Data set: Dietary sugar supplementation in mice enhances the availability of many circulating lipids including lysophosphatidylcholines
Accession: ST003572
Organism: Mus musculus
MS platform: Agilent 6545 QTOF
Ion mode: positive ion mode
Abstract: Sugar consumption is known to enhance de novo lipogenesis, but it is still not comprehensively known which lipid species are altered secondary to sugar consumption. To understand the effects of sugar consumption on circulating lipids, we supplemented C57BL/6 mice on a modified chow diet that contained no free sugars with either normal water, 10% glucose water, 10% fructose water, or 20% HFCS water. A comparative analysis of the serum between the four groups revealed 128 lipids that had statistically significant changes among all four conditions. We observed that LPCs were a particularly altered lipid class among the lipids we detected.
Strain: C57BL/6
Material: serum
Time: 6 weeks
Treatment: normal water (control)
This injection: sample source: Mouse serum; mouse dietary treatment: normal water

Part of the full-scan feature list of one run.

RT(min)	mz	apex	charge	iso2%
15.70	227.0	3.6e2	-	-
15.71	430.4	4.3e2	-	-
15.71	572.4	3.8e2	-	-
15.71	637.5	2.9e2	-	-
15.72	744.6	6.3e2	1	-
15.75	354.4	4.5e2	-	-
15.76	778.5	2.7e2	-	-
15.77	651.5	3.4e2	-	-
15.78	864.6	8.7e2	-	-
15.79	939.0	5.9e2	-	-
15.79	928.6	5.1e2	-	-
15.80	1026.5	1.3e3	-	-
15.80	1636.1	7.1e2	-	-
15.80	887.5	7.0e2	-	-
15.80	847.5	3.4e2	-	-
15.81	927.5	4.4e2	-	-
15.81	933.5	4.4e2	-	-
15.81	184.1	4.0e2	-	-
15.82	1612.1	1.1e3	1	-
15.82	865.6	5.4e2	-	-
15.82	1634.1	1.3e3	1	-
15.82	1231.8	1.0e3	1	-
15.82	1232.3	9.3e2	-	-
15.82	1027.5	6.8e2	-	-
15.82	964.5	6.3e2	1	-
15.82	850.6	4.8e2	-	-
15.82	818.1	4.7e2	-	-
15.82	981.5	4.6e2	-	-
15.83	846.5	9.4e2	-	-
15.83	888.5	6.9e2	-	-
15.83	1231.3	6.2e2	-	-
15.83	1634.6	2.8e2	-	-
15.84	928.0	4.6e2	-	-
15.84	915.5	4.3e2	-	-
15.85	848.5	4.6e2	-	-
15.85	817.6	4.5e2	-	-
15.85	890.5	3.4e2	-	-
15.86	318.3	5.3e2	-	-
15.87	886.5	1.3e3	-	-
15.87	1048.5	7.8e2	1	-
15.87	804.6	2.9e2	-	-
15.87	898.5	6.9e2	-	-
15.88	938.5	4.2e2	-	-
15.89	566.5	6.0e2	-	-
15.90	864.6	5.8e2	-	-
15.91	487.4	1.0e3	1	-
15.91	528.4	3.5e2	-	-
15.92	552.5	1.6e3	1	-
15.92	465.4	1.1e3	1	-
15.92	445.4	8.2e2	-	-
15.92	764.6	3.7e2	-	-
15.93	462.8	4.1e2	-	-
15.93	484.4	3.9e2	-	-
15.93	864.6	2.8e2	-	-
15.94	850.3	4.1e2	-	-
15.96	264.9	7.0e2	-	-
15.96	770.6	4.7e2	-	-
15.96	792.6	2.2e2	-	-
15.97	738.6	1.0e3	1	-
15.97	440.9	5.0e2	-	-
15.97	856.6	4.0e2	-	-
15.97	660.5	3.6e2	-	-
15.97	446.4	3.3e2	-	-
15.97	805.6	3.6e2	-	-
15.97	418.9	3.6e2	-	-
15.97	772.5	3.1e2	-	-
15.98	716.6	4.3e2	-	-
15.98	852.7	3.9e2	-	-
15.98	1052.5	3.5e2	-	-
16.00	748.5	2.6e2	-	-
16.01	1030.5	3.9e2	-	-
16.02	922.6	4.5e2	-	-
16.03	220.9	1.2e3	-	-
16.04	242.9	1.1e3	-	-
16.05	704.5	3.4e2	-	-
16.07	791.5	3.1e2	-	-
16.07	999.5	7.1e2	-	-
16.07	1107.5	6.8e2	1	-
16.07	722.5	2.6e2	-	-
16.08	1085.5	5.4e2	1	-
16.08	1129.5	4.9e2	-	-
16.08	744.5	2.9e2	-	-
16.10	430.4	4.4e2	-	-
16.10	524.6	3.3e2	-	-
16.11	925.5	1.1e3	1	-
16.11	729.6	5.0e2	-	-
16.11	794.6	4.5e2	-	-
16.11	703.6	3.1e2	-	-
16.11	836.6	3.9e2	-	-
16.11	626.6	3.2e2	-	-
16.11	756.6	3.1e2	-	-
16.12	792.6	1.3e3	1	-
16.12	283.3	8.8e2	-	-
16.12	770.6	4.1e2	1	-
16.12	284.3	4.0e2	-	-
16.14	988.7	1.3e3	1	22
16.14	625.6	4.6e2	-	-
16.16	184.1	8.0e2	-	-
16.16	858.6	6.1e2	1	-
16.16	851.6	5.2e2	-	-
